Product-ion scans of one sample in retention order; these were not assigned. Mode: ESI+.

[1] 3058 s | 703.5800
strong (>30%): 184.014 364.255 365.260 685.597
medium (5-30%): 339.278 340.292
weak (<5%): 392.298 393.309 647.498

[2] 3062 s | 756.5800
strong (>30%): 184.073 364.291
medium (5-30%): 363.288 365.294 393.295 394.297
weak (<5%): 95.085 146.981 295.318 392.295 392.314

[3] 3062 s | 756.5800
strong (>30%): 364.289 392.305 393.297 394.296 738.634
medium (5-30%): 184.022 363.297 365.295 615.609 697.536
weak (<5%): 366.268

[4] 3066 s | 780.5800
strong (>30%): 364.233 392.289 393.274 417.335 639.585
medium (5-30%): 184.020 387.292 388.288 389.285 390.265 391.305 394.287 418.299 420.312 421.323 422.320 761.612 762.600

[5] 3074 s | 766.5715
strong (>30%): 184.024 406.287 625.534
medium (5-30%): 361.260 378.268 389.287 392.291 526.340 707.530 748.594
weak (<5%): 626.193

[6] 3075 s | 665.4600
strong (>30%): 496.267 497.270 552.329 553.332 609.394
medium (5-30%): 439.202 440.205 441.208 495.263 608.393 665.455

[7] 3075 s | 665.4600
strong (>30%): 609.415
medium (5-30%): 552.377 553.349 608.460
weak (<5%): 610.141

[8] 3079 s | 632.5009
strong (>30%): 503.265 559.396 614.760 615.470
medium (5-30%): 265.241 291.260 293.206 341.272 347.286 349.298 447.184 558.751 577.384 597.458 613.738
weak (<5%): 391.068 557.630

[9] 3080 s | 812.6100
strong (>30%): 184.024 627.575
medium (5-30%): 185.026 752.580 753.583
weak (<5%): 628.607

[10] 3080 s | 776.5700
strong (>30%): 385.283 392.327
medium (5-30%): 184.051 390.287 591.579 635.598 733.586 758.601
weak (<5%): 387.303

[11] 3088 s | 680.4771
strong (>30%): 624.443 662.560
medium (5-30%): 184.097 311.349 568.542 623.490 638.454 645.504 663.562
weak (<5%): 262.250 324.385 424.442 539.677 557.437 672.386

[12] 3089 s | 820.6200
strong (>30%): 184.012 679.607
medium (5-30%): 552.363 760.722 761.611
weak (<5%): 635.694 777.604

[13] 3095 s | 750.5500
strong (>30%): 364.242 387.281 390.277 392.283 732.560
medium (5-30%): 183.985 359.246 361.255 365.253 609.564

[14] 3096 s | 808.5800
strong (>30%): 183.998 749.521
medium (5-30%): 391.240 625.535 667.612
weak (<5%): 390.266 628.640 639.591

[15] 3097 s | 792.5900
strong (>30%): 184.014 406.308 651.560
medium (5-30%): 184.969 387.282 432.312 607.600 774.622

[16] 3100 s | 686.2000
strong (>30%): 149.044 221.084 225.042 341.016 343.015 355.069 357.066 359.027 360.028 361.024 431.085
medium (5-30%): 239.094 285.009 287.004 299.061 342.017 356.069 429.086

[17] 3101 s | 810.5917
strong (>30%): 184.030 751.551
medium (5-30%): 625.547 627.579 750.583
weak (<5%): 669.632

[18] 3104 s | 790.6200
strong (>30%): 184.026 605.576
medium (5-30%): 185.014 186.061 649.575
weak (<5%): 747.555

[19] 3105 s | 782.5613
strong (>30%): 184.057 641.631 723.556
medium (5-30%): 391.315 392.299 393.300 394.311 599.571 627.575 764.719
weak (<5%): 390.310 602.655

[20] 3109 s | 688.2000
strong (>30%): 91.057 149.044 225.042 287.005 343.014 359.028 361.024 362.025 363.022
medium (5-30%): 151.041 167.055 221.083 223.080 226.042 227.039 239.093 285.008 360.026

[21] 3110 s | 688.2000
strong (>30%): 431.113 432.096 433.094
medium (5-30%): 342.029 343.008 343.996 345.028 355.080 356.080 357.056 358.083 359.069 429.078 430.124
weak (<5%): 341.017

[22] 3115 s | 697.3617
strong (>30%): 323.284 680.241
medium (5-30%): 305.237 340.007 641.491

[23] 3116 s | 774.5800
strong (>30%): 184.024
medium (5-30%): 185.014 390.252 633.589 731.544
weak (<5%): 385.338

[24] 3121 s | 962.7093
strong (>30%): 944.570
medium (5-30%): 273.266 309.261 311.350 365.424 536.471 603.682 637.783 661.746 689.650 782.849 798.732 810.628 816.546 826.731 927.438 945.799 951.700

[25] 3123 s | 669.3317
strong (>30%): 295.251 613.472 650.869 651.740 652.366
medium (5-30%): 277.240 339.971 545.493 595.450 612.465
weak (<5%): 311.353

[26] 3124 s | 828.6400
strong (>30%): 184.022 629.582
medium (5-30%): 628.579 643.538 666.706 769.600 785.624

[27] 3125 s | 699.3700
strong (>30%): 323.304 324.289 325.314 681.732 682.465
medium (5-30%): 340.022 341.020 341.980 519.688 625.514 643.504 680.634
weak (<5%): 537.577 601.555

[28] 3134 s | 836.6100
strong (>30%): 184.023 651.592
medium (5-30%): 776.638 777.630

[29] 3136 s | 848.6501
strong (>30%): 184.039 707.665
medium (5-30%): 663.745 788.621 789.631

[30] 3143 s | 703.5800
strong (>30%): 184.048 364.256 365.269
medium (5-30%): 339.272 340.282 685.587

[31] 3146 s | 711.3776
strong (>30%): 337.331 694.299
medium (5-30%): 319.340 340.003 655.514

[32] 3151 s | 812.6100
strong (>30%): 184.023 627.591
medium (5-30%): 185.004 752.588 753.577
weak (<5%): 671.625

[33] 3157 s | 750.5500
strong (>30%): 364.241 387.280 390.289 392.286 732.561
medium (5-30%): 184.004 184.989 359.247 361.263 365.254 609.564

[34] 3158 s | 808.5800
strong (>30%): 184.025 628.643 749.574
medium (5-30%): 184.913 392.305 393.298 416.341 625.570 630.666 639.639 646.685 667.657 789.703 790.646
weak (<5%): 394.278 415.322 419.314 616.660

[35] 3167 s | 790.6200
strong (>30%): 184.036 605.624
medium (5-30%): 185.013 649.582
weak (<5%): 186.048

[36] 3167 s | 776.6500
strong (>30%): 184.020
medium (5-30%): 185.000 185.997 385.268 392.278 733.530 758.546

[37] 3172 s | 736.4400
strong (>30%): 184.032 380.381 719.406
medium (5-30%): 185.028 294.287 321.999 323.051 361.379 362.373 379.389 718.443
weak (<5%): 186.008 611.598

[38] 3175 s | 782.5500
strong (>30%): 641.597
medium (5-30%): 184.005 392.288 393.296 394.275 723.522
weak (<5%): 390.309

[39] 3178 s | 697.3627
strong (>30%): 323.280 641.457 680.343
medium (5-30%): 305.250 339.969 679.731

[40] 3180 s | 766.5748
strong (>30%): 184.011 625.559
medium (5-30%): 378.252 406.300 526.426 707.531 748.586
weak (<5%): 361.297

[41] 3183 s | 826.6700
strong (>30%): 184.021 627.563 808.707
medium (5-30%): 184.990 646.736 685.644 767.699 783.587
weak (<5%): 784.572

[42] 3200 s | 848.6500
strong (>30%): 184.019 707.646
medium (5-30%): 552.365 577.610 663.759 788.623 789.628

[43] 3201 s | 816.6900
strong (>30%): 184.020
medium (5-30%): 185.005 186.002 631.617 757.571 797.752 798.731

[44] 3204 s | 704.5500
strong (>30%): 184.073 313.273
medium (5-30%): 185.076 294.314 341.304 392.291
weak (<5%): 257.246

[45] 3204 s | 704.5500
strong (>30%): 392.256
medium (5-30%): 183.986 313.219 364.212 686.572

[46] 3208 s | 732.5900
strong (>30%): 184.023 392.310 393.297 394.281 591.576 714.627
medium (5-30%): 339.288 340.283 341.301
weak (<5%): 365.267

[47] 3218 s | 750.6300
strong (>30%): 184.073
medium (5-30%): 185.076 186.077

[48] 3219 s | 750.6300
strong (>30%): 184.028
medium (5-30%): 185.017 186.005 361.267 364.252 387.315 390.269 392.291 732.560

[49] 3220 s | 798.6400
strong (>30%): 184.031 657.622 739.588
medium (5-30%): 185.052 738.600 755.551
weak (<5%): 636.712

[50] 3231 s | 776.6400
strong (>30%): 184.009 392.272
medium (5-30%): 185.016 186.013 385.250 652.621 758.564
weak (<5%): 390.244

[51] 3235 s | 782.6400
strong (>30%): 184.073 264.268
medium (5-30%): 146.981 236.236 252.268 282.278 602.585
weak (<5%): 604.600

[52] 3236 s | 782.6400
strong (>30%): 602.635 620.639
medium (5-30%): 184.025 420.336 421.335 422.344 590.623 604.620 641.619 723.532 764.645
weak (<5%): 264.247 390.292

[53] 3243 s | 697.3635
strong (>30%): 323.282 680.333
medium (5-30%): 305.254 339.968 641.459 679.654

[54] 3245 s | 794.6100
strong (>30%): 184.021 653.562
medium (5-30%): 264.230 265.229 389.283 406.301 613.645 614.646 631.648 735.561
weak (<5%): 612.670

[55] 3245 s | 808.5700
strong (>30%): 184.005 628.614 646.637 667.641
medium (5-30%): 387.269 388.276 420.314 421.321 422.322 616.619 630.653 749.537 790.657
weak (<5%): 389.291 629.292 789.628

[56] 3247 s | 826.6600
strong (>30%): 184.009 627.581
medium (5-30%): 184.978 685.655
weak (<5%): 767.583 808.713

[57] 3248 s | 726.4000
strong (>30%): 351.346 352.340 364.269 709.201
medium (5-30%): 333.338 334.343 339.982 341.009 362.278 363.313 365.251 366.263 390.301 585.539 666.532 667.544 683.554 707.792

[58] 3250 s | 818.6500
strong (>30%): 184.034 633.636
medium (5-30%): 184.994 186.021 677.613 759.564

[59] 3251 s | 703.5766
strong (>30%): 184.039 364.252 365.249
medium (5-30%): 339.276 340.266 685.588

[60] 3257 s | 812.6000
strong (>30%): 184.030 627.586
medium (5-30%): 184.967 671.646 752.600 753.570
weak (<5%): 628.597 629.589 794.720

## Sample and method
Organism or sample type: Homo sapiens
MS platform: LTQ Orbitrap Velos
Preparation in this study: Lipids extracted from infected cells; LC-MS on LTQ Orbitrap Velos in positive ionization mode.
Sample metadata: strain: 2B4; method: lipidomics, positive ionization, LTQ Orbitrap Velos; material: cells; treatment: mock infection; time: 24 h post-infection; dose: MOI 5
Title: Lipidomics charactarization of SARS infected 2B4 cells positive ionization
